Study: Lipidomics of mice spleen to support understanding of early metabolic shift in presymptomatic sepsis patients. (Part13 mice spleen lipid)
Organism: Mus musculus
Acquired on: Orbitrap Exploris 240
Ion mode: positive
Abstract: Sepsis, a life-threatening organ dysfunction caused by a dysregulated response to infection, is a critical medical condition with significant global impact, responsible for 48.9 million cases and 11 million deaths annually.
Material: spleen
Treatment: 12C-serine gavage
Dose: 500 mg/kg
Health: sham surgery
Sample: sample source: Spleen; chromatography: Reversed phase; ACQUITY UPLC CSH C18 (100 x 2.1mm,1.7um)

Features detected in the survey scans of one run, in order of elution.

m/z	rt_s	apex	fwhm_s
268.978	287	5.8e6	6
792.245	287	2.9e6	6
801.158	287	3.6e6	7
802.246	287	2.3e6	4
653.442	289	1.9e6	3
698.499	289	2.5e6	3
629.196	290	1.5e6	50
913.197	291	2.3e6	4
573.126	291	1.1e6	3
912.196	292	2.1e6	4
751.619	292	2.0e6	5
376.314	292	1.1e6	5
838.559	292	9.9e5	5
389.397	292	4.0e5	52
818.242	295	1.5e6	7
819.242	295	1.4e6	7
630.193	295	1.2e6	46
608.465	295	4.0e5	3
703.214	295	5.5e6	18
554.175	295	9.8e5	76
537.148	295	4.0e5	8
822.147	295	4.0e5	5
783.110	296	3.3e6	6
628.195	296	2.4e6	54
804.227	296	1.4e6	5
805.228	296	1.2e6	5
788.196	296	9.9e5	5
789.198	296	8.7e5	5
730.245	296	8.5e5	11
759.278	296	4.4e5	5
864.575	297	6.8e5	4
704.212	297	4.0e6	20
727.141	297	7.4e5	7
555.176	297	5.4e5	56
646.479	297	5.3e5	5
696.483	297	5.0e5	4
801.161	298	1.6e6	6
752.547	298	4.1e5	5
556.173	298	3.8e5	70
645.476	299	8.3e5	7
